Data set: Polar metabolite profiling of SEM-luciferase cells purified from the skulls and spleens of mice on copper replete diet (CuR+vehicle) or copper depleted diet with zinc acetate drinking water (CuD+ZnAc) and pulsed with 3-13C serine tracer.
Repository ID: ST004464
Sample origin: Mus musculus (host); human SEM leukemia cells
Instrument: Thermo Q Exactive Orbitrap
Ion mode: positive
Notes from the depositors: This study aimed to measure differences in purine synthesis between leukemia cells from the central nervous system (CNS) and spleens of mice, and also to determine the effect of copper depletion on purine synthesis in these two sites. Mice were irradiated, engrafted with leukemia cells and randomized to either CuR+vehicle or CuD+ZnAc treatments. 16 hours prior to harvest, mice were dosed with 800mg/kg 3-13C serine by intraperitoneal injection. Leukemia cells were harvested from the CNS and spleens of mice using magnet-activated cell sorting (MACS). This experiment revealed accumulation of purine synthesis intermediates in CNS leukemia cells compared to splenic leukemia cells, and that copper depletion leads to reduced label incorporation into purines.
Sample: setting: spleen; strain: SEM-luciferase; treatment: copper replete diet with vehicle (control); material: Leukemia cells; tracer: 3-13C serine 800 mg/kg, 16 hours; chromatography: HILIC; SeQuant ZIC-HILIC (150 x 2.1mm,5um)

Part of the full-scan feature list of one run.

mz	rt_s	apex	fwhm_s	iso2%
276.146	601	1.0e6	13	-
178.070	601	2.2e5	29	-
206.064	601	2.0e5	25	-
184.084	601	1.9e5	45	-
386.074	601	1.8e5	22	-
167.081	601	1.4e5	13	-
368.063	601	1.2e5	8	-
156.080	601	1.2e5	21	-
115.094	601	1.2e5	17	-
160.079	601	1.2e5	14	-
196.060	603	1.8e5	51	-
186.148	603	1.2e5	28	-
174.039	604	3.1e5	38	-
200.031	604	2.8e5	10	-
667.088	604	2.6e5	16	-
577.380	604	1.6e5	28	-
158.117	604	1.2e5	23	-
184.096	604	1.1e5	20	-
198.036	605	2.1e5	30	-
360.042	605	1.7e5	10	-
291.073	605	1.6e5	26	-
299.089	605	1.5e5	12	-
196.096	605	1.2e5	8	-
242.170	605	1.1e5	22	-
245.051	606	4.7e5	16	-
158.080	606	2.1e5	104	-
364.077	606	1.9e5	10	-
320.007	606	1.5e5	8	-
123.080	606	1.4e5	9	-
247.082	606	1.3e5	24	-
143.044	606	1.0e5	10	-
134.027	607	2.7e5	10	-
222.109	607	1.6e5	48	-
294.072	607	1.5e5	24	-
112.075	607	1.2e5	16	-
200.127	607	1.1e5	10	-
128.034	608	1.7e5	112	-
276.062	608	1.6e5	18	-
86.096	608	1.3e5	6	-
255.201	608	1.2e5	10	-
